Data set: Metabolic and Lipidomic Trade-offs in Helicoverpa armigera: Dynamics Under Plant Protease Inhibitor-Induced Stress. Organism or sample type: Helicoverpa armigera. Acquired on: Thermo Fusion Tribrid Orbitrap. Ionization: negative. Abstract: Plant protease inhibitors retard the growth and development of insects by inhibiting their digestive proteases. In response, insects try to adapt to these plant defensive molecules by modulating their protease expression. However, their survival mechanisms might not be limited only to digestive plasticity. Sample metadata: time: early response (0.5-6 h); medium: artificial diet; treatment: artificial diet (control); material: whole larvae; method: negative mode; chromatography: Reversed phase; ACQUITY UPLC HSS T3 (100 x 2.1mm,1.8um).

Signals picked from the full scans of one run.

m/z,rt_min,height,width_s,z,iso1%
940.539,10.53,1.1e4,21,-,-
685.484,10.56,3.7e4,19,1,30
833.648,10.56,3.4e4,11,-,-
711.500,10.59,8.1e4,18,-,-
766.539,10.59,7.3e4,16,1,43
760.561,10.59,4.5e4,14,1,32
910.523,10.59,3.4e4,19,1,38
826.447,10.59,2.7e4,12,-,-
898.562,10.59,1.6e4,25,-,-
598.479,10.59,1.5e4,12,-,-
873.550,10.59,1.1e4,28,-,-
826.729,10.59,1.0e4,14,-,-
647.515,10.62,2.6e4,14,1,45
833.672,10.62,2.3e4,25,-,-
956.519,10.62,2.1e4,25,-,-
799.553,10.62,1.8e4,32,-,-
617.480,10.62,1.2e4,21,-,-
759.519,10.62,1.1e4,25,-,-
868.572,10.62,9.8e3,16,-,-
772.559,10.65,5.1e4,14,1,51
598.507,10.65,2.7e4,9,-,-
728.518,10.65,2.5e4,7,-,-
597.476,10.65,2.3e4,14,-,-
886.520,10.65,2.1e4,21,1,54
820.541,10.65,2.0e4,18,-,-
1173.764,10.65,1.8e4,11,1,65
963.715,10.65,1.3e4,18,-,-
856.572,10.65,1.1e4,35,-,-
941.544,10.65,1.1e4,14,-,-
813.541,10.68,6.7e4,25,1,49
843.550,10.68,3.9e4,28,1,46
1175.777,10.68,2.6e4,12,1,97
662.479,10.68,1.2e4,14,1,64
581.508,10.71,4.3e4,28,-,-
771.568,10.71,3.1e4,39,-,-
451.341,10.71,1.9e4,14,-,-
891.547,10.71,1.6e4,12,-,-
870.540,10.71,1.3e4,21,-,-
1024.507,10.71,1.1e4,12,-,-
957.524,10.71,1.0e4,25,-,-
856.534,10.74,6.3e4,16,1,46
672.518,10.74,4.4e4,18,1,23
846.554,10.74,2.2e4,19,-,-
987.716,10.74,2.0e4,25,1,57
677.525,10.74,1.7e4,12,-,-
902.581,10.74,1.2e4,14,-,-
778.518,10.74,1.2e4,14,-,-
756.481,10.77,1.9e4,11,-,-
881.527,10.77,1.2e4,14,-,-
911.568,10.77,1.1e4,21,-,-
962.702,10.77,9.4e3,11,-,-
930.543,10.80,8.3e4,18,1,27
1030.525,10.80,7.2e4,16,1,61
884.520,10.80,7.2e4,23,1,48
584.491,10.80,5.6e4,12,1,30
696.499,10.80,4.2e4,14,1,44
794.497,10.80,3.5e4,14,-,-
997.526,10.80,2.9e4,16,1,57
1098.512,10.80,2.6e4,11,1,73
647.489,10.80,2.6e4,18,1,52
616.517,10.80,2.2e4,16,1,35
752.524,10.80,2.1e4,16,1,53
717.473,10.80,1.5e4,14,-,-
965.548,10.80,1.4e4,18,-,-
863.476,10.80,1.3e4,7,-,-
765.472,10.80,1.3e4,14,-,-
689.526,10.83,8.4e4,14,1,40
566.480,10.83,7.4e4,16,1,41
586.462,10.83,6.7e4,9,1,46
544.451,10.83,6.6e4,11,1,30
882.550,10.83,3.6e4,14,-,-
550.485,10.83,3.5e4,11,1,45
795.488,10.83,3.4e4,11,1,45
952.508,10.83,2.8e4,12,1,36
571.470,10.83,2.4e4,11,-,-
842.556,10.83,2.4e4,21,-,-
762.576,10.83,2.2e4,14,-,-
760.515,10.83,2.2e4,21,1,50
735.569,10.83,2.1e4,18,1,46
665.550,10.83,2.0e4,25,1,46
936.522,10.83,2.0e4,14,1,53
989.733,10.83,2.0e4,21,1,52
815.509,10.83,1.9e4,16,-,-
942.472,10.83,1.9e4,9,-,-
664.478,10.83,1.8e4,7,-,-
623.527,10.83,1.7e4,25,-,-
361.164,10.83,1.5e4,12,-,-
848.470,10.83,1.5e4,11,-,-
756.565,10.83,1.4e4,11,-,-
622.507,10.83,1.3e4,14,-,-
796.468,10.83,1.2e4,12,-,-
925.525,10.83,1.2e4,11,-,-
613.481,10.83,9.5e3,11,-,-
312.973,10.83,9.1e3,21,-,-
770.572,10.83,9.1e3,14,-,-
887.568,10.86,4.5e4,21,1,47
918.473,10.86,4.4e4,12,-,-
849.552,10.86,4.3e4,16,-,-
872.568,10.86,3.7e4,16,1,43
765.579,10.86,3.0e4,16,1,68
790.500,10.86,2.6e4,11,-,-
447.385,10.86,1.6e4,14,-,-
762.531,10.86,1.5e4,41,-,-
615.478,10.86,1.4e4,18,-,-
854.521,10.86,1.1e4,14,-,-
605.517,10.92,5.3e4,19,1,32
772.468,10.92,4.3e4,11,-,-
750.528,10.92,3.1e4,16,1,63
777.506,10.92,2.3e4,14,-,-
621.306,10.92,2.1e4,12,-,-
798.471,10.92,2.0e4,12,-,-
770.536,10.92,1.9e4,18,-,-
708.875,10.92,1.9e4,11,-,-
692.570,10.92,1.8e4,16,-,-
844.467,10.92,1.7e4,12,-,-
563.470,10.92,1.5e4,23,-,-
932.635,10.92,1.4e4,12,-,-
564.472,10.95,3.1e4,7,-,-
714.456,10.98,3.3e4,14,-,-
784.553,10.98,3.3e4,21,1,53
734.581,10.98,1.9e4,9,-,-
844.533,11.01,4.5e4,11,1,43
691.565,11.01,4.4e4,16,-,-
737.541,11.01,3.8e4,18,-,-
875.568,11.01,3.8e4,14,1,43
883.546,11.01,2.5e4,19,-,-
944.488,11.01,2.4e4,14,-,-
884.547,11.01,2.4e4,14,-,-
799.489,11.01,1.6e4,11,-,-
870.486,11.01,1.5e4,9,-,-
688.547,11.01,1.5e4,11,-,-
740.590,11.03,3.4e4,14,-,-
824.487,11.03,3.2e4,12,-,-
740.461,11.03,3.0e4,7,-,-
840.578,11.03,2.3e4,18,-,-
567.502,11.03,1.5e4,16,-,-
802.505,11.06,7.4e4,7,-,-
725.535,11.06,5.3e4,16,-,-
857.565,11.06,4.3e4,14,1,56
750.547,11.06,3.6e4,11,-,-
848.575,11.06,2.0e4,7,-,-
932.523,11.06,2.0e4,14,-,-
553.496,11.06,9.1e3,18,-,-
803.519,11.09,8.2e4,18,1,34
200.641,11.09,5.8e4,18,2,13
860.522,11.09,3.3e4,25,-,-
200.890,11.09,2.6e4,16,-,-
200.767,11.09,1.9e4,12,-,-
200.893,11.09,1.0e4,20,-,-
802.622,11.12,6.3e4,18,1,39
397.370,11.12,6.0e4,19,1,22
203.855,11.12,3.6e4,5,-,-
802.635,11.12,3.4e4,18,-,-
795.857,11.12,2.4e4,9,-,-
809.358,11.12,2.3e4,12,-,-
828.496,11.12,2.2e4,18,-,-
835.711,11.12,2.0e4,21,-,-
603.466,11.12,1.4e4,16,-,-
963.630,11.12,1.3e4,7,-,-
687.501,11.12,1.1e4,11,-,-
639.433,11.15,7.5e4,14,1,47
200.644,11.15,2.5e4,20,2,18
1181.707,11.15,2.2e4,48,1,75
203.977,11.15,1.8e4,18,-,-
203.983,11.15,1.7e4,18,-,-
673.484,11.18,6.3e4,23,-,-
803.608,11.18,6.1e4,21,-,-
769.557,11.18,4.4e4,12,-,-
828.653,11.18,3.3e4,20,-,-
207.148,11.18,2.8e4,20,2,20
861.527,11.18,1.4e4,28,-,-
607.516,11.18,1.0e4,28,-,-
803.600,11.21,2.4e4,27,-,-
207.271,11.21,2.4e4,11,-,-
713.517,11.21,2.3e4,18,-,-
958.539,11.21,1.6e4,21,-,-
606.512,11.21,1.5e4,29,-,-
552.502,11.21,1.3e4,16,-,-
758.581,11.21,1.3e4,16,-,-
802.648,11.21,1.2e4,21,-,-
534.490,11.21,9.3e3,14,-,-
793.539,11.24,8.6e4,21,-,-
770.581,11.24,8.5e4,16,1,44
207.145,11.24,6.7e4,21,2,13
623.491,11.24,3.1e4,23,1,36
207.394,11.24,2.8e4,21,-,-
717.580,11.24,2.7e4,16,1,44
934.653,11.24,2.6e4,14,1,63
603.501,11.24,1.5e4,34,1,37
207.397,11.24,1.4e4,20,-,-
822.556,11.24,1.4e4,30,-,-
711.520,11.24,1.3e4,14,-,-
866.577,11.24,1.2e4,20,-,-
932.559,11.24,1.2e4,18,-,-
835.690,11.24,1.2e4,14,-,-
570.468,11.24,9.9e3,29,-,-
828.522,11.27,8.0e4,18,1,49
912.540,11.27,2.4e4,23,1,64
716.546,11.27,1.8e4,11,-,-
710.514,11.27,1.8e4,18,-,-
